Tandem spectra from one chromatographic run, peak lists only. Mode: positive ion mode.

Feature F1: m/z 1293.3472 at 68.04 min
# > 10 %
281.0174 282.1865 311.2084 312.0905 325.0246 340.9828 355.0609 356.1173 371.1176 385.2560 429.1700 430.1644 459.2300 504.0843 533.1847 593.4053 607.4300 682.3600 755.3756 756.3274 830.3163 903.5646 904.4827 978.3140 1010.8688 1249.1890 1261.6036 1275.2999

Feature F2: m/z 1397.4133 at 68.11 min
# > 10 %
1349.6014 1380.8463 1383.3054
# ≤ 10 %
923.9772 1041.7903 1061.2823 1117.7195 1126.3019 1144.4054 1145.7533 1262.5958 1335.4479 1344.6100 1347.0192 1366.0669

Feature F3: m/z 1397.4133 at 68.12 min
# > 10 %
1051.1923 1348.2646
# ≤ 10 %
325.8763 385.0533 1103.8167 1125.3789 1126.2391 1201.7737 1251.6348 1379.0469

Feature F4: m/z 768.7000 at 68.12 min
# > 10 %
467.4900 468.4717 469.4887 493.5079 494.5042 495.4953 496.5051 497.4850 521.5363 522.5267 523.5361 524.5256 550.5750 551.5735 578.6328 579.5796 627.5905 751.7444
# ≤ 10 %
466.5314 525.5650 549.5140 577.5709 709.5055 750.8529

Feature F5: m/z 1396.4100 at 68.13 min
# > 10 %
819.7217 1021.8928 1111.5786 1140.1902 1199.4384 1336.2498 1347.4211 1366.4158 1378.7921
# ≤ 10 %
607.3066 829.3005 837.9552 845.8751 916.0823 959.5413 977.9675 1096.2958 1224.5382 1270.8328 1332.2058 1334.4021

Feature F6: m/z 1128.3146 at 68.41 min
# > 10 %
149.0448 167.0554 221.0840 222.0838 225.0427 226.0430 239.0948 281.0510 282.0513 285.0094 286.0091 299.0618 300.0621 341.0174 342.0182 344.9767 355.0696 356.0706 359.0283 360.0286 400.9847 415.0357 416.0376 429.0889
# ≤ 10 %
150.0442 240.0954 418.9956 430.0894

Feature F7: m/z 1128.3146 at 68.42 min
# > 10 %
149.0448 167.0553 221.0841 225.0427 239.0947 281.0511 285.0096 299.0618 341.0178 344.9763 355.0698 359.0286 400.9854 415.0365 429.0887
# ≤ 10 %
147.0656 207.0321 209.0118 227.0218 266.9991 268.9781 283.0294 295.1032 324.9868 326.9660 418.9959 460.9482 475.0024

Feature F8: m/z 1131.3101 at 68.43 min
# > 10 %
149.0448 167.0557 221.0840 222.0839 225.0428 226.0424 239.0945 240.0942 281.0511 282.0513 283.0476 285.0094 286.0116 287.0057 299.0616 300.0619 301.0595 341.0176 342.0182 343.0167 344.9753 355.0695 356.0697 357.0669 359.0278 360.0294 361.0257 416.0356

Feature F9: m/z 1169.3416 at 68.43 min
# > 10 %
367.0376 474.4686 484.5490 574.2024 575.5649 602.8298 605.6428 630.4851 740.8973 745.5673 763.8707 823.8131 882.0707 913.9663 978.8114 983.2174 1061.0732 1067.9987 1079.2369 1083.1250 1096.3328 1118.0073 1134.8335 1135.9529 1151.2875 1152.2300 1153.2826 1161.3600

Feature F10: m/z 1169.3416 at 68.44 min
# > 10 %
375.3987 475.5296 702.7902 837.8656 882.8325 955.9688 1000.8931 1030.4899 1052.0834 1064.0575 1067.5210 1076.0646 1078.0762 1081.2435 1090.2845 1095.1718 1105.5488 1108.2522 1111.3505 1112.3975 1124.0328 1126.3384 1151.3956 1152.0996
# ≤ 10 %
292.1223 1047.8326 1096.3572 1116.4155

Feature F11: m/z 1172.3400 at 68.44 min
# > 10 %
281.0936 325.0060 341.2125 371.0483 429.1089 445.1765 539.6884 547.9907 605.7489 769.8481 838.8667 905.6019 912.8678 919.7006 920.5022 924.2753 978.0804 1001.7434 1051.0632 1055.5431 1077.5581 1111.1371 1115.8546 1129.3170 1137.1721 1154.1187 1155.0323 1157.2102

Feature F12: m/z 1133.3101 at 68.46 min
# > 10 %
149.0448 151.0417 221.0840 222.0847 223.0809 225.0427 226.0434 227.0383 239.0944 281.0512 282.0516 283.0480 285.0095 287.0066 299.0621 300.0616 301.0585 341.0181 342.0178 343.0164 355.0700 356.0707 357.0675 358.0684 359.0288 360.0295 361.0259 362.0259

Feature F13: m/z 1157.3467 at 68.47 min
# > 10 %
250.1217 356.3488 405.3079 430.1460 431.1969 437.3563 481.4389 486.5629 504.2455 597.7203 651.4936 691.3861 805.4271 824.9045 878.0808 941.1514 962.0251 970.8989 1000.1461 1020.1561 1025.2665 1028.8434 1081.6892 1111.4028 1113.2458 1115.0781 1122.1400 1141.3949

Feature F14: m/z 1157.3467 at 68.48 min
# > 10 %
267.0227 330.2114 341.0068 355.1856 356.1945 369.0065 411.3464 429.2963 430.4052 503.3012 545.1758 567.5891 578.2126 649.8110 802.7997 837.8129 925.2839 927.7040 981.9435 1004.8951 1010.0759 1068.9778 1076.2467 1081.3357 1097.5051 1112.6857 1122.2820 1139.2871

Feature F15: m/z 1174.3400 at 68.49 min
# > 10 %
267.2120 324.9684 343.0428 355.1877 355.8314 409.2412 429.1303 430.1361 431.1469 520.5172 609.5502 627.5895 657.9659 670.4972 790.6611 851.7815 908.2855 921.7312 987.8225 1053.1318 1071.9586 1077.4030 1111.0674 1125.5394 1131.1088 1147.2311 1156.6124 1157.3199

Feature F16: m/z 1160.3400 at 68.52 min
# > 10 %
253.9518 326.0184 356.1731 429.1359 504.2208 573.8221 580.2623 628.5634 635.5569 657.6974 745.6346 796.5842 816.5996 845.7137 880.2255 970.0399 1020.8335 1038.0626 1058.0392 1079.0898 1098.0424 1099.3054 1101.2064 1114.9845 1118.0566 1119.3517 1125.1725 1142.2542

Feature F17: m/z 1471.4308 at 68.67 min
# > 10 %
818.8418 1422.5621
# ≤ 10 %
533.1490 681.1193 847.6472 873.4158 904.4089 911.0602 978.3287 1051.1881 1163.7419 1171.9757 1200.7123 1215.7584 1323.4187 1355.5123 1421.7563 1453.9407

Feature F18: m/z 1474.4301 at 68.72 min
# > 10 %
601.7223 875.7980 1424.4944 1425.6591
# ≤ 10 %
685.3824 873.6179 876.7345 904.3138 980.1732 1203.3298

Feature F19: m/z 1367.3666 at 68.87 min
# > 10 %
354.9809 372.1071 429.3920 533.2499 677.6908 829.7946 1039.4088 1110.0817 1168.2976 1239.4061 1280.2446 1323.2563 1335.2559 1338.6760 1350.4326

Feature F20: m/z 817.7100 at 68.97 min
# > 10 %
184.0224 185.0043 799.7637
# ≤ 10 %
186.0157 798.7797

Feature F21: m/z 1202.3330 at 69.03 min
# > 10 %
149.0447 167.0552 221.0841 222.0843 225.0428 226.0427 239.0947 240.0946 281.0510 282.0515 285.0094 286.0096 299.0618 300.0618 341.0174 342.0182 344.9761 355.0696 356.0701 359.0282 360.0284 400.9849 415.0352 416.0359 429.0896
# ≤ 10 %
207.0323 295.1013 418.9945

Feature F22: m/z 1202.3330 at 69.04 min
# > 10 %
149.0448 167.0553 221.0840 225.0427 239.0946 281.0511 285.0095 299.0616 341.0178 344.9760 355.0696 359.0285 400.9840 415.0363 418.9947 429.0880
# ≤ 10 %
147.0655 207.0318 209.0114 227.0213 266.9984 268.9788 295.1029 324.9878 326.9656 342.9979 475.0030 489.0545

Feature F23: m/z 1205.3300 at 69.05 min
# > 10 %
266.9774 281.0386 282.0919 283.0425 324.9986 327.0233 341.1783 342.1353 342.9875 355.0944 356.1169 357.1194 429.1076 430.1821 431.1895 432.1811 503.1039 504.1565 505.2134 506.1417 1172.2030 1187.6268 1188.4600
# ≤ 10 %
265.0337 358.0795 415.1841 416.1545 1171.4283

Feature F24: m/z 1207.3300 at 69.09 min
# > 10 %
267.0148 281.0277 282.0682 282.9600 283.9372 326.9933 341.0091 342.0438 343.0037 344.0593 355.0256 356.0983 357.1362 358.0078 359.1006 429.1115 430.1734 431.0768 432.1252 433.1301 503.1628 504.1605 505.1812 506.2421 507.2914 1174.2318 1189.7723 1190.3822

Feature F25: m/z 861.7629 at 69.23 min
# > 10 %
313.2150 523.5193 531.4324 533.5439 549.5094 551.6257 560.4754 561.4880 562.6089 563.5881 564.6853 565.5543 566.7291 576.4646 579.6482 590.6423 601.6113 602.5540 605.5234 802.7233 816.9902 843.7675 844.8770 861.7701
# ≤ 10 %
588.4672 604.6014 801.6160 826.8638

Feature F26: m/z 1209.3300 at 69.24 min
# > 10 %
269.1210 282.1387 283.1122 284.1652 285.2379 327.0281 329.0500 341.2514 343.0400 344.0732 346.0914 355.0538 356.1902 357.0790 358.1688 360.1869 429.1142 430.1738 431.1860 432.2725 433.2108 504.4240 505.3095 506.4605 507.2492 1176.2946 1191.8287 1192.4425

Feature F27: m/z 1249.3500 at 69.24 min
# > 10 %
355.1681 543.5858 723.4396 1171.0659 1188.5011 1190.3392 1230.9752 1231.5875 1232.4011

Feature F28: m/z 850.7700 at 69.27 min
# > 10 %
548.5223 549.5591 550.5387 551.5183 552.5562 553.6129 569.4822 571.5074 575.5637 576.5852 577.5746 578.5851 579.5736 595.5590 597.5293 604.6797 605.5724 623.5760 833.8054
# ≤ 10 %
547.6552 574.5295 602.6396 603.6027 606.7091 607.6058 625.6694 815.7732 832.7526

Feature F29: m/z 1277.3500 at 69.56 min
# > 10 %
281.0466 282.0743 283.1051 325.0178 327.0270 341.0355 341.9702 355.0843 356.0934 357.0784 429.1217 430.0811 431.1011 503.1308 504.1420 505.1416 1245.2723 1261.4547
# ≤ 10 %
267.0661 343.0750 369.1972 415.1266 416.0970 577.2010 578.1961 579.1877 1023.2611 1244.4247

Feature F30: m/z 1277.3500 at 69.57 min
# > 10 %
281.0042 282.0262 325.0549 341.0196 342.0012 355.0659 356.0427 429.0795 430.1097 503.1194 504.1436 1244.0730
# ≤ 10 %
265.1543 267.0180 295.0516 326.0564 327.0327 327.9289 369.0577 415.0497 416.0616 577.1035 578.2040 1021.3192 1022.1791 1242.4951 1259.5380 1260.3015

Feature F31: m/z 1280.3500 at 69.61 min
# > 10 %
267.0552 281.0631 282.1432 283.0341 324.9882 327.0306 341.0246 342.0713 342.9952 344.1432 355.1536 356.0014 357.1398 358.0684 371.1779 415.0949 429.0682 430.1924 431.1327 432.2499 503.1791 504.1875 505.2382 507.1794 577.2704 1247.3356 1263.3210
# ≤ 10 %
328.0993

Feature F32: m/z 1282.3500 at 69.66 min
# > 10 %
268.9923 281.0517 282.0767 283.0098 284.0229 326.9666 340.9616 341.9710 343.0175 343.9956 355.1096 356.0401 357.0431 358.0228 359.0665 429.0681 430.0337 431.1214 432.0879 433.0622 503.1678 504.1400 505.0701 506.1408 507.1566 508.2697 1249.0240 1265.2434

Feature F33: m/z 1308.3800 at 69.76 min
# > 10 %
429.2457 430.1015 580.1733 843.2885 909.8832 938.6335 995.9050 1051.9257 1095.8955 1123.1345 1209.1627 1210.1639 1248.3964 1250.1417 1264.1217 1272.6189 1278.9207 1290.3475 1291.3350
# ≤ 10 %
503.1765 615.3384 756.8005 837.7592 1246.2826

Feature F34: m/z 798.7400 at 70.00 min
# > 10 %
523.5201 524.4955 525.4642 551.5096 552.5389 553.5195
# ≤ 10 %
496.4452 497.5382 526.0955

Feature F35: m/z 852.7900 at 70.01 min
# > 10 %
184.0730 597.4885
# ≤ 10 %
90.8724 117.8653 119.0847 165.8997 261.7160 263.0710 392.3431 469.4226 480.6597 519.1562 546.7300 549.4821 617.8691 726.8988 846.1492

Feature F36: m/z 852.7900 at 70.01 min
# > 10 %
549.5872 550.5241 551.6057 552.5496 553.6283 571.5022 576.6868 577.5822 578.5518 579.5955 580.6392 581.5576 597.5473 599.6016 605.7533 606.7072 607.6366 834.7701 835.8230
# ≤ 10 %
184.0880 514.3538 569.8143 575.5233 582.5223 604.6805 625.5872 711.7881 793.7727

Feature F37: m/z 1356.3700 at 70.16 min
# > 10 %
341.3163 357.0540 430.0210 434.2183 505.2758 868.8177 1322.9950

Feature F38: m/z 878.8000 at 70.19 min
# > 10 %
576.6440 577.5742 578.5463 579.5410 580.5759 581.5821 597.5432 599.6375 602.5480 603.5852 604.6423 605.5861 606.5825 607.6844 623.6292 625.6196 843.9403 860.8813 861.8300
# ≤ 10 %
573.6528 574.6407 575.5955 601.5944 621.6434 622.6702 763.8137 862.8196

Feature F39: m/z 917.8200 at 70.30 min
# > 10 %
601.5839 602.5869 604.5745 617.5691 618.5570 619.6218 620.5500 882.8451 899.9480 900.8289
# ≤ 10 %
575.5879 576.5463 577.6525 578.7085 600.5671 603.5886 605.6906 615.3719 616.5436 661.5422 857.8983 858.8643 871.9275 872.9314 899.1094

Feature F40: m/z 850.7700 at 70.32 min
# > 10 %
550.5538 551.5770 552.5977 553.5602 575.5787 576.5696 577.5536 578.5516 579.5610 833.7893
# ≤ 10 %
548.5456 549.5558 604.7010 605.6583 815.8049

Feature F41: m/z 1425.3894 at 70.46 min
# > 10 %
327.9851 340.9418 355.1461 370.1067 429.0950 430.0971 503.1369 504.5099 577.0519 726.3390 766.7765 879.8219 1344.6608 1380.3884 1388.9398
# ≤ 10 %
353.4006 355.9341

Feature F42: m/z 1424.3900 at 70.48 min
# > 10 %
324.9742 341.0002 355.0887 429.2302 503.2186 1391.5831
# ≤ 10 %
295.2139 327.0999 341.7399 354.0691 356.1438 368.9325 415.1132 577.1975 702.5540 725.3002 743.6514 799.3082 947.3226 1024.6816 1169.3706 1275.3884 1324.1281 1350.8007 1364.0608

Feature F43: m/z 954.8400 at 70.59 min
# > 10 %
604.6096 654.6219 655.6102 937.9094
# ≤ 10 %
603.6188 605.7040 606.6648 607.7628 608.7413 609.6473 627.6056 629.6344 630.6725 631.5537 653.6210 656.5546 657.6871 681.7260 919.9365 937.2942

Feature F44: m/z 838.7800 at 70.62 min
# > 10 %
537.5597 538.5351 539.5134 550.5557 551.5228 552.5427 553.5669 563.5520 564.5599 565.5273 566.5345 567.6089 577.5820 578.5587 579.5615 778.6591 779.6619 821.7938
# ≤ 10 %
523.5492 536.5940 549.6321 592.5847 593.5607 820.7902

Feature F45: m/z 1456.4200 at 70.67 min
# > 10 %
1117.3254 1399.4165 1438.6635
# ≤ 10 %
1439.6720

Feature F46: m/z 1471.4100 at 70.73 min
# > 10 %
533.4281 715.2882 765.3848 848.8094 877.6436 1139.3207 1214.8420 1283.1703 1383.5824 1412.3298 1413.5439 1433.4993 1434.5455 1440.6768 1453.3602
# ≤ 10 %
400.9667

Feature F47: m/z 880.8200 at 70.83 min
# > 10 %
578.5935 579.5818 580.5951 581.5679 599.5338 604.6080 605.5684 606.5811 607.6028 625.5580 863.8496
# ≤ 10 %
577.5793 582.3709 597.6526 603.5518 608.6323 623.5018 862.8419

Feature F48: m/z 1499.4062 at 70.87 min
# > 10 %
327.0325 341.1386 355.0750 356.0387 429.2075 430.2101 430.9468 503.1316 503.9307 725.0360 1464.5968 1466.5851
# ≤ 10 %
325.1119 369.1012 402.4680 577.0357 651.3286 652.0101 891.6877 1244.0487 1426.6672 1481.3807

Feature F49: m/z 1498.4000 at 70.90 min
# > 10 %
325.0295 341.0840 355.1028 429.0961 461.1575 503.2052 577.1962 1465.2465
# ≤ 10 %
354.3217 415.1144 430.2789 650.6030 725.3086 1133.3259 1243.3326 1417.5005

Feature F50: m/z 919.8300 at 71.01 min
# > 10 %
553.3760 575.5710 577.5562 578.5823 603.5502 604.6626 606.5645 617.5411 618.7198 619.5647 620.6882 621.5977 663.6438 874.1561 884.9180 901.7633 902.9189
# ≤ 10 %
493.7851 565.4543 580.6450 591.5648 592.5812 599.6207 667.2811 787.8785 874.8680 876.0554 884.1741

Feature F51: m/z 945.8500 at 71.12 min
# > 10 %
603.6630 604.6512 663.5978 927.9495 945.8601
# ≤ 10 %
443.3582 578.4763 601.6049 602.8923 605.6570 615.5800 617.5655 618.6810 623.8132 636.5269 641.5682 646.6421 661.6002 662.8361 675.6531 833.0076 833.8074 881.9935 886.2152 909.7939 911.1064 912.9037 929.0223

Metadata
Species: Mus musculus
Acquired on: LTQ Orbitrap Velos
Material: lung
Time: 2 days
Method: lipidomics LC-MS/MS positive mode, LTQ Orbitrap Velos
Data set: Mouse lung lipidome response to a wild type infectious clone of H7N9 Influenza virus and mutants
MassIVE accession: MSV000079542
